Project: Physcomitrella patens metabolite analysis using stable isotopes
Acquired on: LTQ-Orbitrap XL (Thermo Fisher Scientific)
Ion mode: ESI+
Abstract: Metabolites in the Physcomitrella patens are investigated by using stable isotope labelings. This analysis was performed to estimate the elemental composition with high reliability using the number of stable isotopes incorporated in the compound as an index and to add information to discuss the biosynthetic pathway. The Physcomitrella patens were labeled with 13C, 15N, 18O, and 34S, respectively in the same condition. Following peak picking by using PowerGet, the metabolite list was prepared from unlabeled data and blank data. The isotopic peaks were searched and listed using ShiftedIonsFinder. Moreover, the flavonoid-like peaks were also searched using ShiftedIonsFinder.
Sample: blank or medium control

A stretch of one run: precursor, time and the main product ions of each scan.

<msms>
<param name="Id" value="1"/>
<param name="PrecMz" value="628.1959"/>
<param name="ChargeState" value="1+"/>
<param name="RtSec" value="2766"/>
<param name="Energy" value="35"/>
<moz>207.210 223.127 267.157 307.007 354.720 355.347 370.927 374.293 375.365 392.686 414.761 429.053 445.024 497.557 524.360 547.431 560.576 564.840 565.452 579.292 582.179 582.945 591.761 592.613 593.341 596.566 609.625 610.621</moz>
<intensity>10 24 12 8 9 17 100 10 23 11 9 10 33 8 8 9 7 12 13 12 7 12 19 58 28 7 44 20</intensity>
</msms>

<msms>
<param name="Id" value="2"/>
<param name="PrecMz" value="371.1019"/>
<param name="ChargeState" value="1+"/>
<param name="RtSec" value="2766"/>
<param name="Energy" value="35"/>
<moz>352.400 353.261 355.063</moz>
<intensity>2 5 100</intensity>
</msms>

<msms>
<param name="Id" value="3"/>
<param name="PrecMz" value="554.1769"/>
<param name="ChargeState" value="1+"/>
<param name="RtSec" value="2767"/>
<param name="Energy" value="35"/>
<moz>370.982 490.873 507.283 509.258 517.189 518.804 534.545 535.433 536.385 537.375</moz>
<intensity>100 2 4 3 3 18 5 17 28 4</intensity>
</msms>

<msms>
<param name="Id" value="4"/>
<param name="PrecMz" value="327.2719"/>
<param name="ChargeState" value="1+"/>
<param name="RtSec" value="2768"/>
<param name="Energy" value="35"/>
<moz>111.053 129.098 143.127 155.178 169.117 183.043 213.207 227.180 249.181 250.972 281.158 285.823 291.308 299.180 309.274</moz>
<intensity>3 4 2 2 3 2 6 6 9 5 3 3 5 2 100</intensity>
</msms>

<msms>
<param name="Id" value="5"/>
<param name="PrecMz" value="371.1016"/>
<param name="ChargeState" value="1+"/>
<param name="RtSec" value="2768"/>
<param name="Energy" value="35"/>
<moz>259.069 353.217 355.068</moz>
<intensity>2 3 100</intensity>
</msms>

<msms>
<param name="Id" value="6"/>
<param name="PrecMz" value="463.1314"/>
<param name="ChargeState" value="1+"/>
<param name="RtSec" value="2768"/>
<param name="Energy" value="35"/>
<moz>177.110 193.152 195.124 209.182 221.079 227.051 229.103 301.006 319.091 327.053 345.296 354.390 371.017 375.341 379.461 381.058 386.285 399.264 403.198 405.277 412.708 417.136 418.507 421.826 430.239 444.376 445.265 448.235</moz>
<intensity>7 34 15 27 8 9 8 7 11 6 7 6 11 6 6 7 6 23 13 22 14 30 8 18 7 17 100 7</intensity>
</msms>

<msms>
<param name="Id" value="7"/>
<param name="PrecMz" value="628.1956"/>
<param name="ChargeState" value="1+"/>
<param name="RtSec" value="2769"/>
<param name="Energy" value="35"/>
<moz>218.072 223.144 355.205 370.989 372.278 374.117 375.456 413.226 423.824 444.336 444.976 455.543 464.370 492.771 513.316 529.097 546.481 547.320 553.057 564.479 565.461 575.369 582.478 592.738 605.673 609.146 610.193 619.164</moz>
<intensity>8 44 41 100 12 12 17 11 7 8 49 7 8 7 8 15 15 12 14 8 8 9 12 47 7 26 32 8</intensity>
</msms>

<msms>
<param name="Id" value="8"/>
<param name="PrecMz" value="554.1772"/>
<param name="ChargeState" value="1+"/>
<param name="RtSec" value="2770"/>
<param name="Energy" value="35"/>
<moz>293.329 339.403 370.931 493.291 495.329 507.390 508.496 509.268 516.965 518.271 519.064 534.411 535.362 536.285 537.242</moz>
<intensity>2 2 100 2 3 3 2 3 4 5 16 8 16 27 7</intensity>
</msms>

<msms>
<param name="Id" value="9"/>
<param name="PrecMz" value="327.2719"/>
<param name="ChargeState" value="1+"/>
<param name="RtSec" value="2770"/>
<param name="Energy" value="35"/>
<moz>129.052 143.175 155.062 169.069 213.128 215.087 227.126 249.236 251.047 267.125 281.117 291.269 299.312 309.207</moz>
<intensity>2 4 3 5 7 3 6 13 3 4 5 5 2 100</intensity>
</msms>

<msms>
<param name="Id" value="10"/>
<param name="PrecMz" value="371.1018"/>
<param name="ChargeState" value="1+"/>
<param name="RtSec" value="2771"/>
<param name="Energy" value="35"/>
<moz>353.108 355.061</moz>
<intensity>3 100</intensity>
</msms>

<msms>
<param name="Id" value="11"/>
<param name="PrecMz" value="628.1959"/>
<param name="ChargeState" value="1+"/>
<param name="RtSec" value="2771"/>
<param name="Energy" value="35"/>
<moz>207.153 223.233 267.112 297.028 308.909 355.275 367.278 371.098 374.256 375.320 376.199 444.951 519.519 547.167 560.635 564.477 565.250 569.614 577.967 582.265 592.130 592.781 593.389 596.433 597.373 607.345 609.454 610.663</moz>
<intensity>24 49 16 11 10 31 20 100 16 33 13 89 10 14 18 35 13 9 14 10 17 27 12 10 20 11 53 26</intensity>
</msms>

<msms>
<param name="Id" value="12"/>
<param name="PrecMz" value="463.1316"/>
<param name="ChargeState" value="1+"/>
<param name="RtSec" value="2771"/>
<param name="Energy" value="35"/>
<moz>193.193 194.151 194.978 207.023 208.156 209.163 222.208 229.256 233.058 249.140 278.210 344.894 371.024 384.290 388.995 398.801 400.008 403.195 405.218 413.652 417.237 421.187 422.249 427.450 428.944 430.982 445.195 454.094</moz>
<intensity>15 24 11 35 20 16 10 9 9 13 6 6 6 6 7 14 7 13 15 6 10 6 18 14 7 16 100 19</intensity>
</msms>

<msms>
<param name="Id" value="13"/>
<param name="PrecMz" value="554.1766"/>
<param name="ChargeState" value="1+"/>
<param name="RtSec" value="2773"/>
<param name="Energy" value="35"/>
<moz>370.909 491.266 495.323 508.163 509.124 517.163 518.449 519.125 534.077 534.895 535.577 536.281 537.238</moz>
<intensity>100 3 2 3 3 4 10 10 3 9 13 20 6</intensity>
</msms>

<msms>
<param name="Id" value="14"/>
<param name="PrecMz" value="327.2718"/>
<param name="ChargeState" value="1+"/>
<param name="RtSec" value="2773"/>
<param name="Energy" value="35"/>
<moz>97.091 111.082 123.090 129.134 143.115 213.253 215.128 249.175 250.914 267.297 269.174 281.110 285.816 291.223 309.176</moz>
<intensity>2 2 2 4 4 6 3 12 3 3 2 4 3 5 100</intensity>
</msms>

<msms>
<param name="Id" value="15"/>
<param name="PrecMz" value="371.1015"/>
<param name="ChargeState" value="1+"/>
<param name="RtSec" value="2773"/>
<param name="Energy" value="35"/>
<moz>259.024 353.335 355.023</moz>
<intensity>2 3 100</intensity>
</msms>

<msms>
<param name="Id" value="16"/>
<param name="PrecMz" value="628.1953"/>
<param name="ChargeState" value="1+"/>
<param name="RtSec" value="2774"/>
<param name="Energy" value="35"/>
<moz>191.143 207.047 223.199 229.154 247.978 265.053 267.180 355.156 371.014 374.232 375.373 391.409 392.900 433.352 438.808 444.958 487.387 547.131 555.929 564.010 565.228 567.417 582.183 592.052 592.813 597.245 609.594 610.754</moz>
<intensity>14 11 20 8 7 7 18 48 100 17 30 10 26 8 11 32 7 10 6 18 10 10 22 25 14 10 45 31</intensity>
</msms>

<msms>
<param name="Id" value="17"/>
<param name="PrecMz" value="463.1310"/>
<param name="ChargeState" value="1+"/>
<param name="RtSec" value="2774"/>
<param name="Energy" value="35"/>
<moz>193.186 194.127 195.129 207.052 208.034 209.186 226.065 235.041 237.221 280.349 323.326 325.101 349.079 370.703 375.307 399.297 400.059 403.302 409.412 412.985 417.217 421.387 422.220 427.274 445.238 446.201 447.403 448.186</moz>
<intensity>16 14 7 15 17 25 5 11 6 8 10 7 6 7 20 8 9 15 7 6 15 8 5 27 100 9 9 10</intensity>
</msms>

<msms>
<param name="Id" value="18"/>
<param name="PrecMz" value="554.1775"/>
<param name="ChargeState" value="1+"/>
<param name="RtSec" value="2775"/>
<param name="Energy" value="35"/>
<moz>354.997 370.940 455.463 465.287 490.926 493.656 494.480 505.223 507.109 508.219 517.120 518.176 518.976 522.379 523.377 534.421 535.266 536.216 537.353</moz>
<intensity>2 100 3 2 5 2 3 2 4 3 5 3 13 3 3 4 13 30 5</intensity>
</msms>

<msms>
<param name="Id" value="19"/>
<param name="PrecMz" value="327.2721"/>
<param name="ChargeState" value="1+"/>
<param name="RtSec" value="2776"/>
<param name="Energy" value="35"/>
<moz>129.124 136.997 143.112 169.206 199.093 213.184 227.199 249.303 250.968 281.196 285.753 291.347 309.233</moz>
<intensity>2 2 4 2 2 5 5 7 3 3 4 5 100</intensity>
</msms>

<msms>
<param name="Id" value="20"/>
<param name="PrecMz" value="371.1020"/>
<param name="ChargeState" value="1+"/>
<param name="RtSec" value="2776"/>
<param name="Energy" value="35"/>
<moz>353.220 355.069</moz>
<intensity>4 100</intensity>
</msms>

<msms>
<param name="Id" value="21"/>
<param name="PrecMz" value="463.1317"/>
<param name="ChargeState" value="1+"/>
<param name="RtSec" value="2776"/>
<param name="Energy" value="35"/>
<moz>179.124 193.050 195.138 207.184 208.201 303.352 308.309 375.368 391.057 392.240 395.041 399.049 400.265 403.296 404.311 405.275 409.504 413.092 416.350 417.048 417.662 420.332 422.157 427.048 439.808 444.994 445.791 448.174</moz>
<intensity>5 10 6 4 8 7 4 5 4 5 5 4 4 5 10 6 4 4 6 9 5 4 4 10 4 100 8 15</intensity>
</msms>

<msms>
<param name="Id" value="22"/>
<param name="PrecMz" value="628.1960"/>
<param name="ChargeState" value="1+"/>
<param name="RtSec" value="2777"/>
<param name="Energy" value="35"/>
<moz>207.166 223.029 267.053 281.062 355.083 371.154 374.275 375.371 376.294 390.784 392.688 429.123 445.085 479.031 497.439 512.060 528.885 549.470 552.658 565.034 578.171 581.654 582.401 591.880 592.818 604.964 609.543 610.330</moz>
<intensity>19 29 7 9 37 100 12 20 13 9 10 12 42 9 10 8 7 8 8 16 7 9 15 7 35 9 38 37</intensity>
</msms>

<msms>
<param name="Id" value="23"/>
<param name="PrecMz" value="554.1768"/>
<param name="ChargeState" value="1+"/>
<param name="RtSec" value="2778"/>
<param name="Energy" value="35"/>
<moz>371.058 491.287 517.272 518.860 534.718 535.637 536.489 537.273</moz>
<intensity>100 4 3 17 8 26 16 7</intensity>
</msms>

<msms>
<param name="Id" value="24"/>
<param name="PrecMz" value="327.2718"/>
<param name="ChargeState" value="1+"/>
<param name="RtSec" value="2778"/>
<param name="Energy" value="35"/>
<moz>111.132 129.098 157.052 171.214 213.138 227.107 233.144 249.250 250.935 281.240 285.863 291.240 309.241</moz>
<intensity>3 3 2 2 4 6 3 11 2 4 2 2 100</intensity>
</msms>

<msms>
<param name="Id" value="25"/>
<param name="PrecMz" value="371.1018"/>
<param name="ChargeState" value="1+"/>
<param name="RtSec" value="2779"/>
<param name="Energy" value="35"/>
<moz>353.314 355.047</moz>
<intensity>3 100</intensity>
</msms>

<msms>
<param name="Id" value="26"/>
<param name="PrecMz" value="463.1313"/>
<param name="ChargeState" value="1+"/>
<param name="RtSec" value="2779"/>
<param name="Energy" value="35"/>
<moz>139.037 169.205 193.046 194.028 194.997 207.198 208.145 209.114 281.920 297.116 298.259 303.200 333.188 335.689 375.340 384.199 394.950 399.269 400.232 402.750 405.327 416.161 416.909 417.858 422.265 427.275 445.268 446.222</moz>
<intensity>4 5 13 17 11 23 18 7 4 10 4 5 5 13 7 4 5 4 13 8 21 7 15 9 4 13 100 6</intensity>
</msms>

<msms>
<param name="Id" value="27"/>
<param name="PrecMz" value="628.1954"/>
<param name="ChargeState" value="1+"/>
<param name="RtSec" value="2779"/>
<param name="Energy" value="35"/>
<moz>207.175 223.072 225.104 240.109 355.153 370.448 371.113 374.234 375.380 376.308 392.018 393.850 407.863 429.151 444.868 449.153 487.362 488.171 505.839 546.682 554.330 565.392 567.017 591.893 592.566 609.712 610.390 611.219</moz>
<intensity>44 81 12 16 76 30 100 29 27 14 35 14 25 14 86 17 14 13 16 12 13 32 15 36 96 62 50 17</intensity>
</msms>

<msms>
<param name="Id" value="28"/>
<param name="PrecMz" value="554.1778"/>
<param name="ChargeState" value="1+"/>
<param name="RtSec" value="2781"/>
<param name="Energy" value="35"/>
<moz>223.123 370.941 487.378 490.797 491.479 495.405 508.818 517.225 518.205 518.890 534.324 535.312 536.267 537.305</moz>
<intensity>3 100 2 3 2 3 2 4 4 15 6 16 22 6</intensity>
</msms>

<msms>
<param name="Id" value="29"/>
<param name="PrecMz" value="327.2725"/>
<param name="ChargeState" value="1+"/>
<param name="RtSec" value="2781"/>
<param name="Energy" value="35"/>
<moz>129.064 143.173 155.191 213.134 227.239 249.201 251.115 281.166 291.337 309.175</moz>
<intensity>2 3 3 5 5 11 2 3 6 100</intensity>
</msms>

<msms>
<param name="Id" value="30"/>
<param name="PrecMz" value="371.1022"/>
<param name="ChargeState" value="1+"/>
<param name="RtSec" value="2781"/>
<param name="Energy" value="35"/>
<moz>352.431 353.269 355.076</moz>
<intensity>3 3 100</intensity>
</msms>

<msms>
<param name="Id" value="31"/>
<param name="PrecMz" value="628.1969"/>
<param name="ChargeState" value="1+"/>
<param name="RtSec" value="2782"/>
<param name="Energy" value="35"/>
<moz>207.112 223.030 227.987 295.199 355.193 371.103 375.005 376.081 389.124 392.869 439.152 444.881 447.200 453.221 469.235 547.604 563.901 564.796 565.426 567.796 579.164 582.172 592.593 596.298 597.120 609.262 610.175 611.038</moz>
<intensity>13 36 7 9 19 100 57 8 9 10 13 58 8 15 9 12 15 8 12 12 16 19 55 12 8 13 59 10</intensity>
</msms>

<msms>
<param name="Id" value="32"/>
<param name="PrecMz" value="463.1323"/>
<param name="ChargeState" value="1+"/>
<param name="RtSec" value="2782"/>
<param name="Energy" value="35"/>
<moz>192.880 194.217 195.061 207.065 209.153 213.120 223.005 229.209 235.258 296.927 304.835 355.804 375.250 381.114 382.068 390.255 395.060 403.448 405.203 416.947 422.519 427.474 432.056 433.244 436.782 444.749 445.492 448.124</moz>
<intensity>11 12 6 14 7 6 6 5 6 8 6 6 8 15 5 5 5 12 14 8 7 34 5 5 5 100 34 10</intensity>
</msms>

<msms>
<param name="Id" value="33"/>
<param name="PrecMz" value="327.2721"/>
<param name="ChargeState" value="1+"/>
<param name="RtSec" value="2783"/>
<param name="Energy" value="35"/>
<moz>109.131 111.138 143.071 155.143 199.182 212.971 227.073 249.286 251.281 269.275 281.207 282.198 283.038 285.250 286.035 291.324 297.142 309.201 310.211</moz>
<intensity>2 3 3 3 2 6 5 9 3 2 7 2 4 2 2 4 6 100 22</intensity>
</msms>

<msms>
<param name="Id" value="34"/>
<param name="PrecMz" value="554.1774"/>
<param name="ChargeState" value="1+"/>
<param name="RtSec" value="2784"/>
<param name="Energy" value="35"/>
<moz>281.214 339.214 343.386 367.031 370.966 423.664 424.476 428.764 445.124 453.432 489.338 490.250 491.469 493.906 495.689 504.984 507.689 508.655 509.349 513.141 517.814 518.919 522.173 524.404 535.246 536.212 537.254 544.742</moz>
<intensity>9 7 8 8 100 5 5 9 9 7 7 6 31 23 5 6 16 5 13 8 20 13 12 9 44 48 16 5</intensity>
</msms>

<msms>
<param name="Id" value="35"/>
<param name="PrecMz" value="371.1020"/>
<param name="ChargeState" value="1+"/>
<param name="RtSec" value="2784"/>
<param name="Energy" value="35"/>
<moz>353.397 355.112</moz>
<intensity>2 100</intensity>
</msms>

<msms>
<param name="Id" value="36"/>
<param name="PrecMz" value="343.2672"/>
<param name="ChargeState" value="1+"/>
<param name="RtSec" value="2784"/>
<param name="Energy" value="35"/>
<moz>109.122 111.116 123.110 137.180 175.138 215.261 249.299 255.302 258.869 297.222 298.132 301.162 301.939 307.357 312.128 325.268</moz>
<intensity>6 2 5 3 9 3 7 2 3 6 2 10 5 5 2 100</intensity>
</msms>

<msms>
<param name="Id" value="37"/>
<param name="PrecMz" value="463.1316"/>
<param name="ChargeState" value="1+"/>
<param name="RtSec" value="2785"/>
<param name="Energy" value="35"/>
<moz>148.958 192.897 194.002 207.244 208.167 209.141 223.001 287.342 313.315 320.931 326.347 350.770 361.435 375.455 382.940 389.384 399.128 401.393 403.324 405.446 416.785 417.498 419.337 422.107 427.290 444.315 444.961 445.693</moz>
<intensity>10 21 24 18 33 13 11 10 9 10 9 9 13 22 11 10 15 9 22 29 18 24 11 43 15 27 100 45</intensity>
</msms>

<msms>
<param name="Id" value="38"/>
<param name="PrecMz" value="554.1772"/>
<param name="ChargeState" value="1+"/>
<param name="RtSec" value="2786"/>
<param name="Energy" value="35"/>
<moz>223.222 371.048 491.176 495.375 507.207 508.177 509.347 518.257 518.897 534.820 535.699 536.391 537.386</moz>
<intensity>3 100 3 2 4 4 2 3 13 9 8 26 2</intensity>
</msms>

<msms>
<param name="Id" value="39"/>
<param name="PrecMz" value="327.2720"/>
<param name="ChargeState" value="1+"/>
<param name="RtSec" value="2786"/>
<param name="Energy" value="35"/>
<moz>95.053 97.071 128.960 155.102 157.083 171.002 198.973 213.267 215.140 227.138 249.287 251.006 281.244 291.230 309.214</moz>
<intensity>2 2 3 3 2 3 3 7 5 3 7 3 5 7 100</intensity>
</msms>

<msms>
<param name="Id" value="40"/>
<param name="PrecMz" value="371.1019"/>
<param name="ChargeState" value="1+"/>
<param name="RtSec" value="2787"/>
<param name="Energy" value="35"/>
<moz>353.355 355.032</moz>
<intensity>4 100</intensity>
</msms>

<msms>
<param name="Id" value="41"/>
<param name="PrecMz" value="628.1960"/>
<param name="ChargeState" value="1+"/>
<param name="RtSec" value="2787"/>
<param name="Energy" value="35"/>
<moz>206.900 223.208 225.210 355.177 370.971 374.268 375.298 391.188 396.850 416.271 419.158 423.245 439.375 445.059 507.441 529.493 538.910 542.815 547.530 560.803 565.087 569.224 587.087 591.956 592.799 609.312 610.025 611.001</moz>
<intensity>11 32 10 52 100 21 46 7 8 8 12 7 8 46 8 7 9 7 8 8 20 8 14 17 54 25 22 18</intensity>
</msms>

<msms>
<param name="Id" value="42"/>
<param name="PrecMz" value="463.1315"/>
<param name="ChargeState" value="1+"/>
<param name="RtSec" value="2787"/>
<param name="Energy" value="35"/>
<moz>191.163 193.173 194.010 195.095 207.074 209.247 327.077 336.660 349.120 358.867 365.681 370.871 375.336 382.121 399.048 399.905 402.708 405.450 408.128 413.088 416.249 417.425 422.229 427.118 433.331 445.323 446.100 454.109</moz>
<intensity>21 25 26 20 15 20 10 10 13 8 11 16 9 30 9 9 11 13 8 10 14 24 9 8 12 100 17 18</intensity>
</msms>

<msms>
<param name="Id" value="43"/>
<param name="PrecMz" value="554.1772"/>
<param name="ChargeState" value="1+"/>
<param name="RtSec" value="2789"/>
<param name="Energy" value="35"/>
<moz>293.157 370.990 423.161 491.536 493.326 495.501 508.043 509.040 518.771 523.133 534.507 535.372 536.379 537.388</moz>
<intensity>2 100 3 2 2 4 4 4 17 2 4 21 30 2</intensity>
</msms>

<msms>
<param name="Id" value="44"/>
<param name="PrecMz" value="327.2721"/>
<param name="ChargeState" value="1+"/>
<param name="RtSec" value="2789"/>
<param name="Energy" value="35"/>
<moz>123.149 129.039 169.177 213.130 227.117 239.159 249.213 250.972 267.155 269.180 281.094 285.849 291.202 309.221</moz>
<intensity>2 5 3 4 4 2 11 4 2 2 4 3 5 100</intensity>
</msms>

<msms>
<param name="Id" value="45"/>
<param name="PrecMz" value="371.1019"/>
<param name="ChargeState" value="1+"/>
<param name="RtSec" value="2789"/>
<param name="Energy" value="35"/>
<moz>353.192 355.184</moz>
<intensity>3 100</intensity>
</msms>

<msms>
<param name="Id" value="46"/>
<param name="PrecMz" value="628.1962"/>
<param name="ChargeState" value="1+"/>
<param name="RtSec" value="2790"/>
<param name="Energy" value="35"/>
<moz>202.834 207.041 222.970 236.995 267.017 355.099 371.055 373.272 375.068 388.867 392.006 392.981 423.281 445.271 465.365 475.291 529.429 546.580 561.458 565.144 567.351 578.321 581.745 592.489 593.220 609.417 610.691 619.178</moz>
<intensity>6 17 25 13 8 37 100 9 41 9 10 8 7 18 5 5 7 10 6 18 7 10 13 49 6 16 13 7</intensity>
</msms>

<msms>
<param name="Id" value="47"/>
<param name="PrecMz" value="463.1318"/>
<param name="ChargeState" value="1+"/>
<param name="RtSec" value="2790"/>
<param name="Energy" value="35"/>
<moz>163.018 177.037 190.992 193.109 194.061 194.985 208.036 277.147 306.836 353.652 357.422 371.008 375.174 389.712 390.426 394.432 399.221 400.196 402.376 417.335 422.067 426.414 427.125 428.229 431.308 444.698 445.421 448.509</moz>
<intensity>12 13 9 51 27 9 27 16 9 9 12 20 14 17 13 23 11 13 21 40 49 25 20 12 16 100 92 9</intensity>
</msms>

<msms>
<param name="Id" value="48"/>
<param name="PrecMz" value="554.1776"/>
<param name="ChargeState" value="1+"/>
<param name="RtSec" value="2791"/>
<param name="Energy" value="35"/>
<moz>355.157 371.063 455.464 491.217 508.511 509.207 517.140 518.212 518.869 534.496 535.430 536.383 537.433</moz>
<intensity>3 100 2 4 2 3 2 2 17 6 20 26 7</intensity>
</msms>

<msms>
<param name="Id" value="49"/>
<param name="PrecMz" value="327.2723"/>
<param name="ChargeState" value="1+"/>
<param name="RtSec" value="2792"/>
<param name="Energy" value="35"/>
<moz>95.034 97.040 109.058 123.134 129.057 133.172 143.008 155.092 157.180 169.191 171.221 197.224 213.142 215.098 225.272 227.127 233.140 239.303 249.296 251.131 259.008 264.933 268.982 281.242 286.240 291.287 299.204 308.765</moz>
<intensity>9 13 14 10 17 10 19 22 13 14 17 11 33 10 13 40 20 16 59 22 11 13 13 22 11 28 11 100</intensity>
</msms>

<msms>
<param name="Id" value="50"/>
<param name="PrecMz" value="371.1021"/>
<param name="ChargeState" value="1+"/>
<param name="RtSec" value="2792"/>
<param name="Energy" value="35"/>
<moz>325.277 353.243 355.136</moz>
<intensity>2 3 100</intensity>
</msms>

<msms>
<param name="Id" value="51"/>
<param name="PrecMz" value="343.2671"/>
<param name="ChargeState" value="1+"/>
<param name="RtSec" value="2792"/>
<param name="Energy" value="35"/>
<moz>123.124 175.009 249.208 297.242 298.040 301.204 301.888 307.264 325.178 334.247</moz>
<intensity>7 4 6 3 2 9 5 6 100 3</intensity>
</msms>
